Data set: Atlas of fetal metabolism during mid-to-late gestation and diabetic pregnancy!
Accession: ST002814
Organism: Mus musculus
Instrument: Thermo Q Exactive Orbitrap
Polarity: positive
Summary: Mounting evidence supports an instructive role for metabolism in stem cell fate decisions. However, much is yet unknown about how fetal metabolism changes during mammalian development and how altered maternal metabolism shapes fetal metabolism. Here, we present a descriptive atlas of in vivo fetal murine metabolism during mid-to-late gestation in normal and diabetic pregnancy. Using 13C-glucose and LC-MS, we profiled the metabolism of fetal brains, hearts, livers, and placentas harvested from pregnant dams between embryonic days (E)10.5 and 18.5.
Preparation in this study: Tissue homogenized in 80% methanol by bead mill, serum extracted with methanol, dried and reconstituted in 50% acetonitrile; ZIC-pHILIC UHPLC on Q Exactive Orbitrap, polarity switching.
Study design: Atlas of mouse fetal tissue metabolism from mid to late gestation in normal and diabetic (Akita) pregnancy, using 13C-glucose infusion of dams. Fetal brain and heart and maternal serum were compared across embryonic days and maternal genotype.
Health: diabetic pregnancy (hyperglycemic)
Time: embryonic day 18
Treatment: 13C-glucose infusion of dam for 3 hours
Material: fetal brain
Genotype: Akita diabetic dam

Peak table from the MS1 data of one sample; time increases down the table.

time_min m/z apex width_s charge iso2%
15.66 297.959 3.0e4 174 - -
15.66 118.121 7.9e3 60 - -
15.66 437.898 4.9e3 88 - -
15.72 418.892 2.1e4 120 - -
15.72 171.993 7.4e3 75 - -
15.72 536.862 6.7e3 60 - -
15.72 178.903 6.7e3 201 - -
15.72 103.087 3.8e3 38 - -
15.77 126.053 2.1e4 77 - -
15.77 202.068 1.8e4 202 - -
15.77 215.076 6.4e3 208 - -
15.77 217.082 5.8e3 188 - -
15.77 244.902 5.5e3 42 - -
15.77 337.940 4.6e3 81 - -
15.77 169.086 3.8e3 52 - -
15.77 216.159 3.6e3 25 - -
15.83 212.013 4.9e4 66 - -
15.83 212.128 4.6e4 52 - -
15.83 118.052 7.5e3 119 - -
15.83 180.904 6.1e3 208 - -
15.83 122.970 5.9e3 131 - -
15.83 135.080 4.7e3 201 - -
15.83 171.053 4.2e3 28 - -
15.89 218.895 1.2e4 56 - -
15.89 215.973 8.6e3 120 - -
15.89 261.945 6.7e3 191 - -
15.89 249.196 4.2e3 31 - -
15.89 476.851 3.7e3 17 - -
15.94 120.972 5.0e4 212 - -
15.94 203.955 4.0e4 141 - -
15.94 219.983 3.2e4 127 - -
15.94 296.925 2.5e4 81 - -
15.94 340.915 1.9e4 81 - -
15.94 222.921 8.2e3 212 - -
15.94 212.118 8.0e3 84 - -
15.94 118.073 7.5e3 88 - -
15.94 438.839 7.1e3 95 - -
15.94 260.912 7.1e3 63 - -
15.94 202.918 7.0e3 103 - -
15.94 359.921 6.7e3 137 - -
15.94 252.048 6.3e3 177 - -
15.94 242.910 6.1e3 24 - -
15.94 140.959 5.5e3 177 - -
15.94 220.919 5.1e3 102 - -
15.94 218.042 4.8e3 31 - -
15.94 419.892 4.4e3 53 - -
15.94 144.138 4.4e3 181 - -
15.94 268.103 3.9e3 28 - -
16.01 284.867 7.2e3 42 - -
16.01 178.968 6.7e3 95 - -
16.01 222.946 6.1e3 113 - -
16.01 544.803 3.8e3 24 - -
16.01 258.928 3.7e3 21 - -
16.06 166.975 1.2e4 84 - -
16.06 196.967 8.2e3 106 - -
16.06 160.901 5.9e3 45 - -
16.06 161.999 5.7e3 142 - -
16.06 118.091 4.4e3 45 - -
16.12 195.983 2.3e4 113 - -
16.12 136.950 2.1e4 127 - -
16.12 212.033 1.4e4 115 - -
16.12 422.864 1.3e4 59 - -
16.12 378.873 8.1e3 45 - -
16.12 384.904 7.8e3 74 - -
16.12 458.885 5.8e3 63 - -
16.18 162.929 4.6e4 134 - -
16.18 256.058 3.3e4 126 - -
16.18 162.070 8.4e3 191 - -
16.18 198.962 7.0e3 46 - -
16.18 212.074 6.5e3 45 - -
16.18 266.914 5.3e3 35 - -
16.18 462.857 5.3e3 45 - -
16.18 240.918 5.0e3 49 - -
16.23 186.944 1.0e5 52 1 15
16.23 202.921 9.6e4 52 - -
16.23 212.063 4.9e4 35 - -
16.23 164.930 4.6e4 63 - -
16.23 218.948 2.5e4 56 - -
16.23 406.887 1.7e4 42 - -
16.23 362.897 1.6e4 52 - -
16.23 262.938 9.1e3 49 - -
16.23 524.856 8.7e3 45 - -
16.23 306.928 8.7e3 52 - -
16.23 298.921 7.3e3 66 - -
16.23 121.973 7.0e3 170 - -
16.23 528.829 6.9e3 38 - -
16.23 118.073 6.3e3 35 - -
16.23 490.869 6.1e3 17 - -
16.23 188.027 5.4e3 38 - -
16.23 238.898 4.4e3 46 - -
16.30 226.936 8.0e4 38 1 14
16.30 268.893 6.1e4 38 - -
16.30 140.971 5.8e4 62 - -
16.30 186.912 2.1e4 45 - -
16.30 184.961 1.5e4 59 - -
16.30 296.051 1.4e4 70 - -
16.30 328.909 1.1e4 35 - -
16.30 284.919 1.0e4 24 - -
16.30 159.995 1.0e4 56 - -
16.30 340.040 9.8e3 56 - -
16.30 402.015 8.8e3 28 - -
16.30 204.922 7.7e3 31 - -
16.30 306.902 7.6e3 17 - -
16.30 280.911 7.3e3 35 - -
16.30 264.933 6.7e3 38 - -
16.30 450.850 6.4e3 14 - -
16.30 225.967 5.8e3 17 - -
16.30 384.879 5.4e3 21 - -
16.30 310.911 4.7e3 31 - -
16.35 212.091 5.8e4 14 - -
16.35 292.908 5.4e4 25 1 14
16.35 484.894 4.6e4 24 - -
16.35 212.178 4.2e4 49 - -
16.35 206.943 4.0e4 31 - -
16.35 358.879 3.8e4 24 - -
16.35 308.885 3.2e4 25 - -
16.35 398.872 2.9e4 21 - -
16.35 180.964 2.6e4 38 - -
16.35 250.933 2.5e4 31 - -
16.35 464.843 2.5e4 21 - -
16.35 374.856 2.3e4 21 - -
16.35 226.904 2.1e4 25 - -
16.35 228.951 1.9e4 62 - -
16.35 530.813 1.8e4 14 - -
16.35 414.849 1.6e4 24 - -
16.35 266.896 1.4e4 21 - -
16.35 362.022 1.2e4 42 - -
16.35 212.054 1.0e4 35 - -
16.35 424.023 6.9e3 41 - -
16.35 185.154 4.3e3 35 - -
16.41 312.906 2.6e4 21 - -
16.41 356.896 1.9e4 21 - -
16.41 378.878 1.7e4 17 - -
16.41 286.928 1.3e4 21 - -
16.41 444.850 1.2e4 17 - -
16.41 546.792 1.0e4 14 - -
16.41 570.808 9.9e3 17 - -
16.41 480.820 9.3e3 21 - -
16.41 118.120 8.6e3 381 - -
16.41 405.199 8.3e3 232 - -
16.41 440.876 7.7e3 69 - -
16.41 506.850 7.3e3 17 - -
16.47 146.117 6.1e3 235 - -
16.53 380.899 1.8e5 27 1 3
16.53 526.882 1.7e5 27 1 4
16.53 340.881 1.6e5 27 - -
16.53 632.846 1.3e5 21 1 -
16.53 716.828 1.3e5 21 1 -
16.53 402.881 1.3e5 27 1 -
16.53 548.864 1.1e5 24 1 -
16.53 800.810 1.0e5 17 1 -
16.53 486.864 1.0e5 24 1 -
16.53 424.863 8.4e4 27 - -
16.53 380.874 8.2e4 24 - -
16.53 464.882 8.1e4 24 - -
16.53 570.846 8.0e4 21 - -
16.53 654.828 7.5e4 21 - -
16.53 610.864 7.3e4 24 - -
16.53 884.793 7.3e4 17 1 -
16.53 446.845 7.2e4 24 - -
16.53 758.819 5.1e4 14 - -
16.53 674.837 4.9e4 17 - -
16.53 676.809 4.6e4 21 - -
16.53 778.829 4.6e4 21 - -
16.53 705.837 4.3e4 17 - -
16.53 738.810 4.3e4 21 - -
16.53 663.846 4.3e4 17 - -
16.53 621.855 4.2e4 21 - -
16.53 968.775 4.0e4 17 - -
16.53 442.900 3.9e4 27 - -
16.53 842.801 3.5e4 17 - -
16.53 747.828 3.5e4 14 - -
16.53 822.792 3.5e4 21 - -
16.53 590.855 3.4e4 17 - -
16.53 685.828 3.3e4 17 - -
16.53 508.846 3.2e4 24 - -
16.53 811.801 3.2e4 14 - -
16.53 769.810 3.1e4 14 - -
16.53 601.846 3.1e4 17 - -
16.53 552.809 3.1e4 21 - -
16.53 592.827 3.1e4 21 - -
16.53 727.819 3.0e4 17 - -
16.53 643.837 2.8e4 14 - -
16.53 698.793 2.7e4 24 - -
16.53 926.784 2.7e4 14 - -
16.53 895.783 2.6e4 14 - -
16.53 789.820 2.5e4 14 - -
16.53 486.838 2.4e4 21 - -
16.53 906.774 2.4e4 21 - -
16.53 853.792 2.2e4 14 - -
16.53 614.811 2.2e4 24 - -
16.53 579.864 2.0e4 21 - -
16.53 358.892 2.0e4 17 - -
16.53 937.775 2.0e4 14 - -
16.53 862.811 1.9e4 21 - -
16.53 760.792 1.7e4 17 - -
16.53 873.802 1.6e4 14 - -
16.53 946.794 1.6e4 21 - -
16.53 636.793 1.6e4 17 - -
16.53 559.855 1.5e4 17 - -
